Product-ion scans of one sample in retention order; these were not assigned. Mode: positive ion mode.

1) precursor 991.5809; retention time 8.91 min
mz,intensity
87.044,34
89.060,83
95.016,50
103.076,781
104.079,41
133.086,33
147.047,49
147.101,172
225.043,37
348.182,48
639.407,82
813.447,81
814.455,45
991.585,999

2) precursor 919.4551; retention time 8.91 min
mz,intensity
87.044,27
89.060,85
91.058,30
95.016,50
103.076,747
104.079,55
133.086,44
147.047,55
147.101,173
191.074,22
225.042,44
285.010,22
299.061,28
919.453,999

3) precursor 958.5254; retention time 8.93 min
mz,intensity
89.060,55
95.016,40
103.076,999
104.080,54
133.086,32
147.047,50
147.101,197
167.055,33
181.071,39
207.087,32
225.043,42
237.079,47
299.061,129
300.062,33

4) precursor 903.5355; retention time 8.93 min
mz,intensity
89.060,59
91.058,27
95.016,33
103.076,574
104.079,24
133.086,34
147.047,41
147.101,123
348.180,61
533.344,32
551.355,70
725.397,67
726.405,33
903.533,999

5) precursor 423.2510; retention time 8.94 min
mz,intensity
103.077,354
116.972,309
158.995,321
173.011,510
174.990,790
177.008,479
187.029,246
189.006,999
203.021,330
341.198,252
359.209,988
360.212,263
361.204,253
377.219,633

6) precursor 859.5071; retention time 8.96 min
mz,intensity
87.045,40
89.060,106
91.058,39
95.016,78
103.076,999
104.079,58
133.086,61
147.047,79
147.101,201
225.043,55
348.181,56
507.327,64
681.371,71
859.507,963

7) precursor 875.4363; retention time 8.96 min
mz,intensity
87.044,42
89.060,100
91.058,37
95.016,77
103.076,999
104.079,57
117.091,32
133.086,60
147.047,64
147.101,210
225.043,55
285.010,31
299.061,31
875.428,689

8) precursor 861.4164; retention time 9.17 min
mz,intensity
87.044,17
89.060,50
91.058,15
95.016,25
103.076,392
104.079,26
117.091,12
133.086,30
147.047,32
147.101,83
219.076,13
225.042,16
579.333,40
861.413,999

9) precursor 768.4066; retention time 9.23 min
mz,intensity
89.060,50
95.016,34
103.076,999
104.079,52
147.047,72
147.101,254
149.045,36
167.055,116
191.073,31
225.042,49
237.079,58
299.061,123
300.062,34
311.097,32

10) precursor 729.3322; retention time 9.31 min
mz,intensity
87.044,11
89.060,27
91.058,12
95.016,21
103.076,231
104.079,12
133.086,16
145.068,9
147.047,27
147.101,49
225.042,14
299.062,11
447.255,34
729.333,999

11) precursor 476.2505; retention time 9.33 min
mz,intensity
83.050,36
103.076,42
111.046,127
127.077,35
155.073,999
156.076,76
173.084,180
200.221,39
200.241,396
201.244,93
217.111,147
389.188,122
433.207,895
434.209,265

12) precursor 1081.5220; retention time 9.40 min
mz,intensity
87.045,32
89.060,83
95.017,44
103.076,878
104.080,37
133.086,46
147.047,59
147.102,189
148.106,21
225.046,35
255.231,195
299.064,18
309.279,134
1081.525,999

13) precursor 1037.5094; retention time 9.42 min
mz,intensity
87.045,28
89.060,65
91.059,22
95.017,41
103.076,870
104.080,56
115.077,21
117.092,31
133.086,39
147.049,64
147.101,190
225.046,31
299.066,26
1037.499,999

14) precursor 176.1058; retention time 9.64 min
mz,intensity
82.053,339
83.061,47
93.045,84
94.053,154
95.061,226
108.068,94
120.056,64
122.071,59
134.071,542
135.079,999
136.085,93
153.089,76
161.082,93
176.106,647

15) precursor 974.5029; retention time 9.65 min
mz,intensity
87.044,41
89.060,94
91.058,59
95.016,51
103.076,999
104.079,48
133.088,49
147.047,93
147.101,237
167.055,82
191.073,42
225.043,43
239.095,194
299.061,117

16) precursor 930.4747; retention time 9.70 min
mz,intensity
87.044,39
89.060,77
91.058,47
95.016,43
103.076,999
104.079,51
115.076,34
133.086,42
147.047,103
147.101,233
167.055,67
191.073,49
239.095,155
299.061,85

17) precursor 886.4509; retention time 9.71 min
mz,intensity
89.060,69
91.058,52
95.016,45
103.076,999
104.079,45
115.076,40
147.047,104
147.101,228
167.055,75
191.073,45
225.043,47
237.079,44
239.095,155
299.061,95

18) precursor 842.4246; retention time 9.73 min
mz,intensity
89.060,50
91.058,50
95.016,39
103.076,999
104.079,51
147.047,88
147.101,232
167.055,65
191.073,36
225.043,51
237.079,68
239.095,140
299.061,114
311.097,34

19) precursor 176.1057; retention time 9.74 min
mz,intensity
82.053,307
83.061,38
93.045,65
94.053,134
95.061,192
108.068,85
120.056,58
122.071,49
134.071,504
135.079,999
136.085,88
153.089,77
161.082,82
176.106,640

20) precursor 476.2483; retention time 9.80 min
mz,intensity
85.077,33
98.985,39
111.045,84
129.056,41
155.070,999
156.076,83
173.083,228
200.237,480
201.244,126
217.107,198
389.186,109
433.206,789
434.208,209
435.215,24

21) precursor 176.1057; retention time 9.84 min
mz,intensity
82.053,336
83.061,38
93.045,82
94.053,161
95.061,196
108.068,94
120.056,59
122.071,44
134.071,556
135.079,999
136.085,86
153.089,75
161.082,90
176.106,619

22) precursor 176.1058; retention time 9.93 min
mz,intensity
82.053,342
93.045,79
94.053,163
95.061,212
108.068,93
120.056,63
122.071,47
134.071,570
135.079,999
136.074,40
136.086,100
153.089,68
161.082,83
176.106,637

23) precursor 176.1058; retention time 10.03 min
mz,intensity
82.053,318
93.045,80
94.053,154
95.061,203
108.068,88
120.056,59
122.071,48
134.071,526
135.079,999
136.074,42
136.085,85
153.089,72
161.082,82
176.106,616

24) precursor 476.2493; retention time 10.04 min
mz,intensity
83.050,30
85.077,29
101.061,22
111.046,118
127.076,44
155.070,999
156.075,76
173.081,282
200.237,755
201.244,162
217.110,242
389.188,143
433.207,854
434.209,260

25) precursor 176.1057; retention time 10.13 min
mz,intensity
82.053,311
83.061,38
93.045,81
94.053,178
95.061,189
108.068,88
120.056,61
122.071,49
134.071,552
135.079,999
136.085,93
153.089,76
161.082,82
176.106,577

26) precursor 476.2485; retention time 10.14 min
mz,intensity
85.077,31
111.045,125
127.077,41
155.070,999
156.075,49
173.081,291
200.237,792
201.240,175
217.107,175
261.136,29
389.188,94
433.207,716
434.161,32
434.209,194

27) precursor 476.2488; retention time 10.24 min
mz,intensity
111.045,96
127.076,23
129.056,23
132.823,26
155.070,999
156.076,101
173.081,278
199.098,28
200.237,959
201.243,173
217.107,198
389.188,138
433.206,794
434.209,230

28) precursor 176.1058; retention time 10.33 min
mz,intensity
82.053,348
83.061,38
93.045,85
94.053,158
95.061,208
108.068,93
120.056,73
122.071,44
134.071,544
135.079,999
136.085,92
153.089,78
161.082,86
176.106,607

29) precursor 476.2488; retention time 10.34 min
mz,intensity
83.050,35
111.046,104
127.077,32
155.070,999
156.075,87
173.080,199
193.940,28
200.237,842
201.241,178
201.874,21
217.110,215
389.189,82
433.206,728
434.209,178

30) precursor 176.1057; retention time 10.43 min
mz,intensity
82.053,316
83.061,40
93.045,79
94.053,160
95.061,198
108.068,92
120.056,62
134.071,544
135.079,999
136.074,41
136.085,88
153.089,75
161.082,79
176.106,619

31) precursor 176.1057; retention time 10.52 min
mz,intensity
82.053,335
83.061,46
93.045,83
94.053,178
95.061,215
108.068,102
120.056,66
122.071,44
134.071,588
135.079,999
136.085,86
153.089,75
161.082,92
176.106,616

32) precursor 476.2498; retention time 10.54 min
mz,intensity
85.077,22
111.046,108
129.056,74
155.070,999
156.076,30
173.081,253
200.237,643
201.241,149
217.110,202
345.159,23
389.179,128
390.191,22
433.207,757
434.210,182

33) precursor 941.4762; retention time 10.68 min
mz,intensity
87.045,42
89.060,119
91.059,40
95.017,51
103.076,999
104.080,55
133.087,50
147.050,50
147.101,215
225.043,71
247.209,37
299.066,49
309.246,34
309.278,615

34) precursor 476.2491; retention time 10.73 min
mz,intensity
83.050,29
111.045,85
116.145,25
129.056,32
130.160,26
155.070,812
156.076,71
173.083,178
200.237,999
201.244,218
217.110,169
389.187,113
433.206,711
434.210,218

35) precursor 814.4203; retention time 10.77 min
mz,intensity
87.045,33
89.061,47
91.059,54
95.017,34
103.076,999
104.080,40
117.092,33
147.103,133
237.081,39
299.065,41
780.034,39
802.409,91
806.612,37
814.414,136

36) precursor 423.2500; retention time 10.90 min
mz,intensity
116.972,350
116.986,251
158.997,249
173.011,467
174.990,759
177.008,565
187.029,262
189.006,999
203.022,321
341.205,293
359.209,917
361.212,233
377.220,576
395.238,253

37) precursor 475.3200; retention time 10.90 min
mz,intensity
116.144,11
130.159,34
155.070,110
173.083,22
200.212,31
200.237,999
201.241,162
217.109,21
389.185,10
433.206,52

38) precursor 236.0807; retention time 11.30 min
mz,intensity
155.070,195
163.030,112
169.933,175
173.081,71
183.912,193
185.928,67
193.100,87
201.926,263
203.938,179
213.923,999
214.085,95
219.933,122
231.933,152
236.080,306

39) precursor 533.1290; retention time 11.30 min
mz,intensity
155.071,126
179.000,500
245.050,229
267.057,343
271.004,94
271.031,388
272.034,81
289.036,480
315.057,131
333.068,82
377.089,802
378.095,205
505.144,108
533.130,999

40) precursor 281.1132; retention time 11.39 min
mz,intensity
89.060,283
107.071,265
175.050,177
193.100,220
208.883,272
219.076,999
220.080,145
226.898,132
231.899,609
236.882,372
237.087,381
241.887,235
253.885,126
259.894,354

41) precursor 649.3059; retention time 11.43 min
mz,intensity
83.050,41
101.061,37
111.045,75
121.978,38
127.076,49
155.070,999
156.053,40
156.076,65
173.083,195
217.111,261
281.107,43
589.138,43
635.230,41
649.315,220

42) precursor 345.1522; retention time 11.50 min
mz,intensity
82.905,21
98.979,21
111.045,32
155.072,146
173.083,113
217.109,36
294.873,25
310.856,24
322.867,95
327.893,26
345.152,999

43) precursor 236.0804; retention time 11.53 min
mz,intensity
155.070,152
163.028,72
169.933,186
183.912,188
185.928,56
193.100,48
201.923,251
203.938,212
213.922,999
214.085,49
214.923,76
219.933,121
231.933,170
236.080,167

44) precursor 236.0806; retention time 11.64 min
mz,intensity
155.070,154
163.028,80
169.933,168
173.081,50
183.912,199
185.928,56
193.100,46
201.922,216
203.938,195
213.922,999
214.927,77
219.933,115
231.933,188
236.080,200

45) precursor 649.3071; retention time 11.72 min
mz,intensity
111.045,74
155.070,999
173.083,278
217.110,255
369.014,59
446.128,45
475.982,51
635.824,51

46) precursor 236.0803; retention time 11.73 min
mz,intensity
155.070,175
163.028,80
169.933,168
173.081,48
183.912,216
185.928,62
201.923,238
203.938,229
213.922,999
214.086,88
214.923,76
219.933,109
231.933,168
236.080,225

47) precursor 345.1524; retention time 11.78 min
mz,intensity
85.053,22
155.072,175
173.083,134
180.933,21
190.051,20
217.109,26
244.217,21
251.887,23
253.318,20
294.873,41
322.868,121
345.152,999

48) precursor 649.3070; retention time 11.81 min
mz,intensity
111.045,80
116.098,37
131.122,38
134.001,42
143.835,43
155.072,999
156.076,42
173.083,195
185.157,44
217.107,281

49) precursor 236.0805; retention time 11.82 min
mz,intensity
155.070,199
163.030,97
169.933,181
173.081,50
183.915,233
185.928,70
201.922,256
203.938,211
213.922,999
214.089,99
214.926,87
219.933,125
231.933,179
236.080,256

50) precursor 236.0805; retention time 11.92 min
mz,intensity
155.070,205
163.030,89
169.933,189
173.081,62
183.912,220
185.928,53
201.923,290
203.938,215
213.922,999
214.089,75
214.923,60
219.933,118
231.933,172
236.080,287

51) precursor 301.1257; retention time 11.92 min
mz,intensity
136.063,65
155.072,50
213.909,44
224.901,128
251.889,118
254.851,58
266.987,29
267.901,33
269.854,31
274.864,32
277.868,33
278.874,38
279.872,42
301.126,999

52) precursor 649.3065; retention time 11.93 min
mz,intensity
78.001,40
111.045,133
127.077,48
155.070,999
156.075,52
173.083,290
217.111,217
258.736,46
358.352,42
595.400,47

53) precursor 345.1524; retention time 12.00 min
mz,intensity
101.010,22
111.045,29
148.892,22
155.070,199
172.076,22
173.083,96
217.109,40
233.261,22
294.871,38
322.868,136
345.151,999

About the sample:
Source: Homo sapiens
Instrument: Q Exactive
Preparation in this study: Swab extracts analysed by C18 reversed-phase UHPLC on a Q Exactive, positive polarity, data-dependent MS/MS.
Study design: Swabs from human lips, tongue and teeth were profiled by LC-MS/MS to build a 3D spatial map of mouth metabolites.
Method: C18 RP-UHPLC, Q Exactive, positive mode
Material: mouth swab
Dataset: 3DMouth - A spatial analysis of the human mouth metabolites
